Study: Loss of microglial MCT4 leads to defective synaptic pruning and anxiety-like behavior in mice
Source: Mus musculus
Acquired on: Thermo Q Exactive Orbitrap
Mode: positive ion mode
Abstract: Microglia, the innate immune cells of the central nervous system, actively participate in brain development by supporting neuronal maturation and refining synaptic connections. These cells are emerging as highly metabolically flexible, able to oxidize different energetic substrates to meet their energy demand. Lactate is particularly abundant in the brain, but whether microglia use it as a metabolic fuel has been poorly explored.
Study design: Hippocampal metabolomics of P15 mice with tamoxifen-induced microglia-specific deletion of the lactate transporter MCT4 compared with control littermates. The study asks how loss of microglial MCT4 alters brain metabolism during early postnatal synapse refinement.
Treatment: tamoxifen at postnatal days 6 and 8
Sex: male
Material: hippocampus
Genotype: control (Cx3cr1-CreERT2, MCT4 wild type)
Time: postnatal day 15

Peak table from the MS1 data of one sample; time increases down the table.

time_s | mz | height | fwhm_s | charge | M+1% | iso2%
115 | 90.507 | 5.7e4 | 3 | - | - | -
115 | 421.771 | 4.9e4 | 6 | 2 | 67 | -
115 | 526.313 | 4.2e4 | 7 | - | - | -
115 | 752.558 | 4.0e4 | 15 | 1 | 56 | -
115 | 389.727 | 4.0e4 | 5 | - | - | -
115 | 202.126 | 3.4e4 | 5 | - | - | -
115 | 82.022 | 3.0e4 | 3 | - | - | -
115 | 179.064 | 2.9e4 | 2 | - | - | -
115 | 411.740 | 2.6e4 | 2 | - | - | -
115 | 106.053 | 2.1e4 | 3 | - | - | -
115 | 133.064 | 1.9e4 | 3 | - | - | -
115 | 531.328 | 1.5e4 | 3 | - | - | -
115 | 806.570 | 7.3e5 | 5 | 1 | 56 | -
115 | 810.601 | 6.9e5 | 6 | 1 | 49 | 19
115 | 808.585 | 6.8e5 | 6 | 1 | 46 | -
115 | 734.570 | 6.6e5 | 6 | 1 | 44 | 12
115 | 418.748 | 3.9e5 | 5 | - | - | -
115 | 186.131 | 3.3e5 | 4 | 1 | 12 | -
115 | 84.508 | 2.2e5 | 4 | - | - | -
115 | 430.748 | 1.9e5 | 5 | 2 | 64 | -
115 | 788.616 | 1.9e5 | 6 | 1 | 52 | 14
115 | 832.585 | 1.5e5 | 5 | 1 | 53 | -
115 | 95.060 | 1.3e5 | 8 | - | - | -
115 | 610.336 | 1.2e5 | 6 | - | - | -
115 | 408.759 | 1.2e5 | 7 | - | - | -
115 | 724.528 | 1.1e5 | 6 | 1 | 56 | -
115 | 756.554 | 1.1e5 | 3 | 1 | 36 | -
115 | 232.137 | 1.1e5 | 1 | - | - | -
115 | 750.544 | 1.0e5 | 6 | 1 | 45 | -
115 | 729.591 | 1.0e5 | 2 | 1 | 46 | -
115 | 85.067 | 1.0e5 | 4 | - | - | -
115 | 748.528 | 9.9e4 | 5 | 1 | 46 | -
115 | 730.539 | 9.2e4 | 5 | 1 | 48 | -
115 | 200.165 | 9.2e4 | 1 | - | - | -
115 | 780.555 | 9.1e4 | 5 | 1 | 48 | -
115 | 84.619 | 9.0e4 | 4 | - | - | -
115 | 732.555 | 8.2e4 | 6 | 1 | 37 | -
115 | 792.554 | 7.5e4 | 5 | 1 | 71 | -
115 | 828.552 | 6.7e4 | 4 | - | - | -
115 | 126.022 | 5.5e4 | 5 | - | - | -
115 | 836.615 | 5.4e4 | 5 | 1 | 51 | -
115 | 704.523 | 5.0e4 | 3 | 1 | 52 | -
115 | 422.762 | 4.7e4 | 6 | - | - | -
115 | 330.228 | 4.1e4 | 6 | - | - | -
115 | 411.264 | 3.9e4 | 5 | - | - | -
115 | 357.301 | 3.6e4 | 4 | - | - | -
115 | 89.617 | 3.6e4 | 4 | - | - | -
115 | 740.522 | 3.4e4 | 3 | - | - | -
115 | 89.841 | 3.0e4 | 5 | - | - | -
115 | 90.065 | 3.0e4 | 5 | - | - | -
115 | 764.523 | 3.0e4 | 6 | - | - | -
115 | 133.033 | 3.0e4 | 2 | - | - | -
115 | 361.274 | 3.0e4 | 2 | - | - | -
115 | 880.513 | 2.8e4 | 6 | - | - | -
115 | 783.069 | 2.8e4 | 4 | - | - | -
115 | 224.989 | 2.7e4 | 2 | - | - | -
115 | 771.576 | 2.6e4 | 4 | - | - | -
115 | 754.538 | 2.5e4 | 4 | - | - | -
115 | 134.045 | 2.5e4 | 5 | - | - | -
115 | 295.227 | 2.2e4 | 4 | - | - | -
115 | 718.538 | 2.1e4 | 3 | - | - | -
115 | 580.361 | 2.0e4 | 5 | - | - | -
115 | 778.574 | 1.6e4 | 7 | - | - | -
115 | 786.602 | 4.6e5 | 5 | 1 | 48 | -
115 | 244.191 | 1.7e5 | 1 | - | - | -
115 | 226.180 | 1.6e5 | 1 | - | - | -
115 | 731.607 | 1.6e5 | 5 | 1 | 43 | 19
115 | 431.756 | 1.5e5 | 6 | 2 | 44 | -
115 | 433.265 | 8.6e4 | 6 | - | - | -
115 | 207.124 | 8.3e4 | 1 | - | - | -
115 | 767.547 | 7.9e4 | 2 | 1 | 75 | -
115 | 746.606 | 7.9e4 | 6 | 1 | 54 | -
115 | 830.568 | 7.4e4 | 4 | - | - | -
115 | 428.269 | 7.1e4 | 5 | - | - | -
115 | 774.544 | 6.8e4 | 4 | 1 | 75 | -
115 | 758.569 | 6.6e4 | 6 | 1 | 61 | -
115 | 184.074 | 5.4e4 | 6 | - | - | -
115 | 636.351 | 4.2e4 | 6 | - | - | -
115 | 838.632 | 4.2e4 | 4 | 1 | 50 | -
115 | 356.389 | 3.9e4 | 5 | - | - | -
115 | 746.570 | 3.8e4 | 6 | - | - | -
115 | 621.304 | 3.6e4 | 2 | - | - | -
115 | 315.134 | 3.6e4 | 2 | - | - | -
115 | 799.039 | 3.2e4 | 2 | 2 | 110 | -
115 | 790.539 | 3.2e4 | 4 | - | - | -
115 | 87.062 | 3.2e4 | 6 | - | - | -
115 | 392.732 | 3.0e4 | 3 | - | - | -
115 | 81.617 | 2.9e4 | 5 | - | - | -
115 | 87.399 | 2.6e4 | 2 | - | - | -
115 | 524.299 | 2.4e4 | 5 | - | - | -
115 | 706.538 | 2.3e4 | 5 | - | - | -
115 | 788.046 | 2.0e4 | 3 | - | - | -
115 | 297.243 | 1.9e4 | 3 | - | - | -
115 | 102.074 | 1.7e4 | 5 | - | - | -
116 | 246.243 | 2.5e4 | 1 | - | - | -
116 | 66.034 | 1.3e4 | 2 | - | - | -
116 | 423.741 | 1.3e4 | 2 | - | - | -
116 | 814.628 | 1.2e4 | 5 | - | - | -
116 | 138.055 | 1.0e4 | 2 | - | - | -
117 | 110.522 | 5.7e5 | 2 | - | - | -
